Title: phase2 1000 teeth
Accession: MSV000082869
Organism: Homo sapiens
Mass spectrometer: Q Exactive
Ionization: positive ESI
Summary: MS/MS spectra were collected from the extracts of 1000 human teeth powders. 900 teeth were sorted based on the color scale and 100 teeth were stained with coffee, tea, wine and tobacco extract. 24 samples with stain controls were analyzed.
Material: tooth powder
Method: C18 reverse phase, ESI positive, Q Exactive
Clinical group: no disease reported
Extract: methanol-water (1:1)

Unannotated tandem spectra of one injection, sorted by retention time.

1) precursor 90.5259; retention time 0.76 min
       M/Z     height
   79.0181       1000
   88.0232        551

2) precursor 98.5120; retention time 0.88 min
       M/Z     height
   87.0041       1000
   90.9477        108
   96.0093         88
   77.9989         58

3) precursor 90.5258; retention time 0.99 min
       M/Z     height
   79.0180       1000
   88.0232        492
   76.5154        176

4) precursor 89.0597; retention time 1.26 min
       M/Z     height
   87.0041       1000
   89.0598        871

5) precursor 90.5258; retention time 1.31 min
       M/Z     height
   79.0180       1000
   88.0232        442

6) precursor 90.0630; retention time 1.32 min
       M/Z     height
   79.0180       1000
   88.0232        471
   90.0631        141

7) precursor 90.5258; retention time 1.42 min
       M/Z     height
   79.0180       1000
   88.0232        598

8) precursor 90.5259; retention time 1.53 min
       M/Z     height
   79.0180       1000
   88.0231        417

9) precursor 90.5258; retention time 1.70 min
       M/Z     height
   79.0180       1000
   88.0232        460

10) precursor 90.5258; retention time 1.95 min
       M/Z     height
   79.0180       1000
   88.0232        443

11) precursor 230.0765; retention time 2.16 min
       M/Z     height
  230.0750       1000
  117.0572        396
  113.0167        300
   86.0965        182
  213.0265         19
  213.1112         18
   99.0442         16
  118.0651         16
   86.0060         15

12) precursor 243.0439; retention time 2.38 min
       M/Z     height
  197.0121       1000
  215.0226        365
  179.0014        121
  220.0281         77
  197.1292         44

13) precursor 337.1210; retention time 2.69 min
       M/Z     height
  112.0631       1000
  337.1208        946
  235.0399        933
  113.0709        667
  179.0137        521
  178.0058        355
  139.0212         94
  109.0261         84
  181.0972         56
  225.0592         53

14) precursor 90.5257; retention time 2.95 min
       M/Z     height
   79.0180       1000
   88.0230        478
   76.5154        289
   81.3082         41

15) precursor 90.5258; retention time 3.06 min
       M/Z     height
   79.0181       1000
   88.0233        448
   88.0050         59
   87.1227         49

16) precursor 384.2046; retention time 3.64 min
       M/Z     height
  237.0427       1000
  219.0323        455
  163.0423        241
   81.0700        227
  191.0372        201
  293.1050        194
   99.0805         35

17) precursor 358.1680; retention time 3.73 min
       M/Z     height
  281.0839       1000
  211.0788        670
  253.0891        499
  113.0598        406
  139.0213        209
  155.0159        143
  358.1679        138
  266.1468        114
  178.1314         90
  206.1254         88

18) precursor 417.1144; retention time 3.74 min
       M/Z     height
  297.0609       1000
  141.0367        330
  113.0419        139
  269.0662         84
  139.0211         41
  368.0619         38
  400.0881         31

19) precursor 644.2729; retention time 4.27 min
       M/Z     height
  475.1799       1000
  503.1734        639
  273.1483        326
  507.2053        318
  383.1678        263
  429.1730        260
  535.2042        251
  319.1546        222
  567.2300        218
  170.1091        202

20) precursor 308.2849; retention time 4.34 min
       M/Z     height
  308.2853       1000
  100.1121        161
  101.1154        123
  102.1186         21

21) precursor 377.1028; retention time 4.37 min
       M/Z     height
  113.0598       1000
  377.1029        797
  236.0999        188
  300.1521        143
  235.0970         68
  121.1014         46
  149.0965         43
  268.1265         38
  208.1052         36
  180.1107         32

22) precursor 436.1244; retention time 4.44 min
       M/Z     height
  139.0213       1000
  155.0162        228
  263.0735        173
  157.0319        169
  189.0217        110
  171.0111         76
  109.0649         52
  123.0440         47
   91.0542         39

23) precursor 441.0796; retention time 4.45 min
       M/Z     height
  286.0633       1000
  131.0468        888
  441.0805        389
  222.1017        241
  254.0913        146
  285.0558         95
  321.1690         77
  409.2948         66
  100.1122         64
  423.2990         55

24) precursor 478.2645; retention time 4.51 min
       M/Z     height
  337.1644       1000
  277.1432        819
  249.1485        400
  245.1172        357
  309.1692        311
  429.2117        193
  369.1908        193
  401.2170        181
  305.1378        174
  217.1224        163

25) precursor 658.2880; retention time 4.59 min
       M/Z     height
  471.1840       1000
  439.1573        935
  411.1625        923
  531.2046        864
  499.1785        645
  255.1379        568
  503.2101        508
  237.1275        403
  421.1471        322
  577.2106        315

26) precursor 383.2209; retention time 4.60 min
       M/Z     height
  237.0428       1000
  218.0484        514
  219.0323        405
  163.0424        209
  293.1049        204
   81.0700        199
  190.0533        198
  191.0372        168
  349.1681         56
   83.0856         50

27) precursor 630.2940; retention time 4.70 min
       M/Z     height
  429.1732       1000
  517.1887        928
  457.1680        808
  489.1941        723
  383.1677        578
  461.1992        432
  369.1521        403
  227.1432        342
  401.1783        313
  213.1274        296

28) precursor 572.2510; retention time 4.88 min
       M/Z     height
  371.1312       1000
  431.1522        994
  187.1117        323
  343.1363        297
  403.1574        258
  215.1068        191
  463.1783        190
  435.1834        162
  399.1259        145
  159.1169        131

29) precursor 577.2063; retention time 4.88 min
       M/Z     height
  577.2078       1000
  178.0059        154
  123.0416        107
  436.1678         52
  376.1479         34
  348.1516         24
  477.1563         18
  375.1465         16
  189.1273         12
  278.0580         12

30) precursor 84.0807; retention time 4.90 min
       M/Z     height
   84.0446       1000
   84.0810        472
   84.0556        134

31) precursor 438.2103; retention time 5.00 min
       M/Z     height
  105.0335       1000
  221.0479        177
  207.1015        141
  147.0803        134
  203.0371        128
  175.0753        114
  299.1486         95
  175.0426         68
  291.0891         56
  239.1272         41

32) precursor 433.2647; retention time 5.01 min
       M/Z     height
  292.1621       1000
  232.1414        526
  264.1673        456
  324.1885        383
  204.1466        311
  260.1361        304
  231.1379        294
  291.1585        280
  384.2097        272
  356.2149        246

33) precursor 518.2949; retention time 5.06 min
       M/Z     height
  317.1742       1000
  377.1954        912
  257.1531        619
  285.1479        557
  349.2005        435
  345.1693        360
  289.1790        332
  469.2425        302
  409.2214        169
  405.1902        167

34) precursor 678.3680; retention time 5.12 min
       M/Z     height
  178.0058       1000
  123.0416        892
  537.2693        735
  445.2216        660
  505.2426        630
  477.2479        556
  385.2004        410
  417.2269        344
  519.2588        327
  179.0090        319

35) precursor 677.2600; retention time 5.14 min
       M/Z     height
  677.2603       1000
  178.0059        222
  123.0416        177
  536.2191         25
  208.0708         22
  184.0733         21
  476.1992         20
  278.0581         19
  223.0943         15
  577.2068         14

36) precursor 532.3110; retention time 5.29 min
       M/Z     height
  391.2115       1000
  331.1900        737
  299.1636        456
  363.2166        440
  303.1946        393
  271.1688        352
  359.1852        344
  423.2375        240
  455.2636        197
  373.2011        171

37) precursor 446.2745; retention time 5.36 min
       M/Z     height
  263.1275       1000
  203.1065        703
  235.1328        295
  175.1117        267
  305.1741        241
  231.1015        219
  369.2270        135
  397.2220        131
  281.1380        128
  241.0858        116

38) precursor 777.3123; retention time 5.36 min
       M/Z     height
  777.3122       1000
  178.0059        270
  123.0416        218
  208.0707         41
  576.2536         34
  636.2700         33
  323.1447         25
  604.2403         25
  181.0471         23
  278.0581         22

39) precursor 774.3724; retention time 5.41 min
       M/Z     height
  573.2514       1000
  633.2726        951
  541.2251        758
  601.2463        752
  481.2043        584
  513.2300        472
  605.2776        464
  615.2620        464
  113.0596        423
  453.2095        385

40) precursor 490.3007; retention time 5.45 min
       M/Z     height
  261.1482       1000
  201.1272        430
  233.1535        360
  229.1222        282
  303.1949        265
  363.2165        260
  279.1586        253
  173.1324        253
  219.1379        234
  321.1691        228

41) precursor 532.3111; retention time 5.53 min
       M/Z     height
  419.2059       1000
  341.1746        853
  359.1850        794
  331.1899        746
  391.2110        660
  281.1531        603
  313.1790        559
  299.1635        534
  401.1955        443
  253.1584        420

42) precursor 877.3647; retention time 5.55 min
       M/Z     height
  877.3651       1000
  178.0059        391
  123.0416        342
  208.0705         99
  125.0209         40
  323.1458         37
  181.0468         36
  433.1685         28
  137.0210         23
  278.0573         23

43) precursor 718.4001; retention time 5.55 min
       M/Z     height
  577.3004       1000
  545.2739        775
  485.2531        761
  517.2791        745
  425.2320        594
  457.2581        490
  559.2899        403
  397.2372        371
  365.2108        358
  393.2057        355

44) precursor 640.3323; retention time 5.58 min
       M/Z     height
  105.0334       1000
  499.2321        127
  317.1743        102
  349.2008         90
  285.1480         83
  377.1956         78
  640.3369         78
  257.1532         69
  345.1693         64
  409.2217         51

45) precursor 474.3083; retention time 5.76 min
       M/Z     height
  291.1585       1000
  231.1378        755
  259.1324        503
  263.1638        479
  203.1430        358
  245.1534        280
  333.2056        276
  213.1272        233
  323.1848        233
  365.2321        189

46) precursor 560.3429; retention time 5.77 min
       M/Z     height
  317.1743       1000
  377.1956        720
  285.1480        677
  257.1533        645
  289.1792        515
  349.2008        301
  345.1696        265
  419.2425        250
  239.1429        211
  229.1585        169

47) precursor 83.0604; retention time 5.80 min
       M/Z     height
   83.0604       1000
   76.1216         30

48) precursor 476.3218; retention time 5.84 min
       M/Z     height
  233.1537       1000
  293.1743        996
  205.1587        559
  265.1796        471
  399.2737        249
  427.2689        245
  335.2214        234
  325.2003        139
  385.2213        128
  367.2473        106

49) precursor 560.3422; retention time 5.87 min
       M/Z     height
  317.1743       1000
  419.2424        745
  377.1956        729
  285.1480        706
  257.1533        594
  345.1695        444
  359.2220        323
  391.2479        306
  289.1791        301
  349.2008        285

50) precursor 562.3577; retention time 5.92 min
       M/Z     height
  319.1900       1000
  379.2113        796
  259.1689        627
  287.1637        597
  421.2581        564
  347.1852        511
  291.1950        340
  361.2380        172
  513.3054        171
  393.2637        171

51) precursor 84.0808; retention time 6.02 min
       M/Z     height
   84.0809       1000
   76.0478         44

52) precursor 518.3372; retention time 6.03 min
       M/Z     height
  375.1719       1000
  431.2344        441
  319.1090        413
  487.2968        340
  263.0464        177
  518.3398        116
  247.1324        108
  187.1116         94
  289.1794         84
  233.1170         58

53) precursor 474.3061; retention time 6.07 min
       M/Z     height
  241.1222       1000
  319.1544        417
  213.1273        393
  231.1379        391
  291.1588        375
  259.1328        367
  351.1800        294
  393.2263        282
  273.1481        251
  361.2010        238

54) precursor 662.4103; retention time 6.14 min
       M/Z     height
  387.2162       1000
  521.3108        842
  447.2366        689
  327.1951        669
  419.2425        655
  479.2635        622
  359.2219        551
  299.2007        358
  415.2121        329
  503.3009        300

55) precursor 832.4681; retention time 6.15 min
       M/Z     height
  627.3159       1000
  567.2950        687
  659.3425        681
  599.3211        519
  507.2742        486
  595.2897        457
  641.3318        323
  489.2634        310
  539.2996        309
  535.2664        270

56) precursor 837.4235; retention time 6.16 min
       M/Z     height
  837.4236       1000
  124.0494        395
  156.0392        219
  181.0470         74
  224.1022         74
  123.0413         63
  167.0318         59
  222.0863         36
  323.1471         24
  256.0916         22

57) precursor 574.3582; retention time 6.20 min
       M/Z     height
  341.1745       1000
  281.1530        907
  331.1899        881
  359.1849        819
  299.1634        722
  419.2056        710
  313.1790        695
  253.1583        613
  391.2107        483
  327.1586        421

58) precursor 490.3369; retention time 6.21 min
       M/Z     height
  205.1223       1000
  307.1898        500
  265.1432        489
  177.1273        472
  233.1172        198
  237.1485        146
  339.2166        128
  311.1482        109
  279.1950         97
  413.2896         81

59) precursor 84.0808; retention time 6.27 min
       M/Z     height
   84.0809       1000
   79.0963         32

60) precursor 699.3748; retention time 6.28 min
       M/Z     height
  699.3725       1000
  184.0706        210
  165.0887        137
  152.0810         93
  307.1875         91
  251.1252         76
  123.0416         72
  265.1408         71
  252.1333         70
  110.0340         44
